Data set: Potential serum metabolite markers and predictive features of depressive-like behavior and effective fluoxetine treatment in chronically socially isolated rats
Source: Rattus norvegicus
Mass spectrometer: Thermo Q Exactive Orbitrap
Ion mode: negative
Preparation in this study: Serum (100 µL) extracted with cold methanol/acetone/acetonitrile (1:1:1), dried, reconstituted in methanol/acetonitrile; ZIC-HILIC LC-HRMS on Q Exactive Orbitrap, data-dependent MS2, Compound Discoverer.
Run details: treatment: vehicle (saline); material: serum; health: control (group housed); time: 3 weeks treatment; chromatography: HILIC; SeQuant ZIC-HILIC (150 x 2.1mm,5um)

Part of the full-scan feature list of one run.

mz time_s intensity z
133.015 968 1.1e5 -
89.047 968 8.3e4 -
145.052 968 7.6e4 -
231.061 968 7.4e4 -
363.051 968 6.7e4 -
190.040 968 6.6e4 -
274.011 968 6.3e4 -
282.005 968 5.6e4 -
294.990 968 4.8e4 -
108.058 968 4.6e4 -
100.058 968 4.4e4 -
268.055 968 4.3e4 -
262.998 968 4.2e4 -
109.042 968 4.0e4 -
284.002 968 3.8e4 -
244.094 968 3.6e4 -
508.164 968 3.0e4 -
209.998 968 3.0e4 -
165.079 968 2.7e4 -
142.052 968 2.5e4 -
176.045 968 2.2e4 -
192.037 968 2.1e4 -
100.005 968 2.0e4 -
144.031 968 2.0e4 -
115.005 968 1.8e4 -
252.030 968 1.6e4 -
238.024 968 1.4e4 -
129.032 968 1.1e4 -
135.046 968 1.1e4 -
215.010 968 1.0e4 -
103.005 968 1.0e4 -
122.034 968 9.8e3 -
146.026 968 9.3e3 -
72.009 968 9.2e3 -
161.047 972 3.4e5 -
135.031 972 2.6e5 1
340.125 972 1.7e5 -
212.021 972 5.1e4 -
399.101 972 4.1e4 -
226.070 972 3.8e4 -
80.975 972 2.2e4 -
409.057 972 2.1e4 -
216.136 972 2.0e4 -
155.047 972 1.6e4 -
77.016 972 1.5e4 -
127.004 972 1.4e4 -
129.961 972 1.4e4 -
284.020 972 1.1e4 -
283.023 972 1.0e4 -
128.054 972 9.1e3 -
94.039 972 9.1e3 -
298.013 972 8.1e3 -
239.040 975 8.4e4 -
290.037 975 2.1e4 -
248.051 975 1.7e4 -
321.974 975 1.3e4 -
101.025 978 3.1e5 -
146.967 978 1.2e5 -
71.014 978 9.6e4 -
266.076 978 4.1e4 -
132.869 982 1.5e5 -
89.002 982 5.0e4 -
89.015 985 4.0e4 -
201.039 988 2.3e5 1
61.988 988 1.9e5 -
171.948 988 2.3e4 -
379.206 988 2.1e4 -
165.057 988 1.3e4 -
328.174 988 1.3e4 -
89.007 988 1.3e4 -
257.066 988 1.3e4 -
160.041 988 1.0e4 -
521.327 991 3.8e5 1
263.136 991 2.1e5 -
369.198 991 1.8e5 1
319.034 991 1.4e5 -
357.224 991 1.4e5 -
182.110 991 1.4e5 -
695.440 991 1.3e5 -
273.029 991 1.3e5 -
132.081 991 1.2e5 -
577.342 991 1.2e5 -
121.031 991 1.1e5 -
403.230 991 1.0e5 -
209.081 991 9.1e4 -
114.057 991 9.0e4 -
133.088 991 7.1e4 -
437.248 991 6.7e4 -
165.090 991 6.3e4 -
447.140 991 5.4e4 -
229.118 991 5.3e4 -
557.304 991 4.8e4 -
584.323 991 4.5e4 -
611.359 991 4.3e4 -
236.100 991 4.0e4 -
151.041 991 3.8e4 -
251.100 991 3.7e4 -
126.021 991 3.5e4 -
112.089 991 3.2e4 -
635.321 991 3.0e4 -
415.204 991 2.7e4 -
589.314 991 2.6e4 -
383.193 991 2.4e4 -
194.083 991 2.1e4 -
211.079 991 2.0e4 -
303.062 991 1.5e4 -
410.212 991 1.5e4 -
121.042 991 1.5e4 -
387.022 991 1.2e4 -
204.048 991 1.2e4 -
161.023 991 1.2e4 -
94.005 991 1.1e4 -
118.060 991 8.9e3 -
131.073 995 1.3e5 -
285.118 995 5.7e4 -
187.043 995 5.5e4 -
127.016 995 4.4e4 -
144.046 995 4.1e4 -
251.077 995 3.6e4 -
309.079 995 2.2e4 -
192.933 995 1.3e4 -
162.021 995 1.2e4 -
189.125 998 4.8e5 -
149.996 998 3.7e5 -
202.120 998 2.0e5 -
235.926 998 1.5e5 -
236.065 998 1.2e5 -
280.091 998 7.3e4 -
253.056 998 7.0e4 -
169.076 998 4.2e4 -
314.008 998 3.3e4 -
151.052 998 2.8e4 -
362.875 998 2.6e4 -
115.016 998 2.5e4 -
171.104 998 1.6e4 -
112.042 998 1.2e4 -
540.330 998 8.1e3 -
127.004 998 8.0e3 -
71.014 1001 9.4e4 -
335.157 1001 4.9e4 -
188.057 1001 1.0e4 -
148.981 1001 1.0e4 -
152.036 1001 9.6e3 -
132.869 1005 2.8e5 -
174.003 1005 2.4e5 -
225.000 1005 2.7e4 -
219.135 1008 9.1e4 -
89.003 1008 7.3e4 -
270.091 1008 1.4e4 -
61.988 1011 4.2e5 -
225.100 1011 4.1e5 1
129.057 1011 3.2e5 -
138.032 1011 3.3e4 -
112.991 1011 1.6e4 -
155.047 1011 1.6e4 -
196.055 1011 1.6e4 -
171.067 1011 1.3e4 -
580.780 1011 1.2e4 -
338.197 1011 1.2e4 -
289.049 1011 1.1e4 -
236.106 1011 1.0e4 -
191.021 1011 8.2e3 -
174.089 1011 8.2e3 -
221.031 1011 8.0e3 -
126.937 1015 5.0e5 -
291.028 1015 4.1e5 1
128.934 1015 3.1e5 -
135.031 1015 2.7e5 1
213.086 1015 2.5e5 -
391.129 1015 2.1e5 1
96.961 1015 1.9e5 -
153.113 1015 1.7e5 -
129.977 1015 1.5e5 -
332.032 1015 1.2e5 -
116.930 1015 1.2e5 -
293.176 1015 1.1e5 1
280.999 1015 8.5e4 -
147.031 1015 8.0e4 -
102.958 1015 8.0e4 -
277.140 1015 5.6e4 -
133.015 1015 5.4e4 -
140.987 1015 4.9e4 -
230.076 1015 4.8e4 -
146.096 1015 4.4e4 -
218.964 1015 4.0e4 -
191.105 1015 3.5e4 -
459.116 1015 3.3e4 -
241.086 1015 3.1e4 -
176.057 1015 2.8e4 -
325.162 1015 2.8e4 -
275.056 1015 2.6e4 -
289.033 1015 2.5e4 -
203.057 1015 2.4e4 -
270.971 1015 2.2e4 -
245.023 1015 2.1e4 -
259.078 1015 2.1e4 -
217.120 1015 2.1e4 -
359.016 1015 2.1e4 -
133.052 1015 1.9e4 -
290.031 1015 1.9e4 -
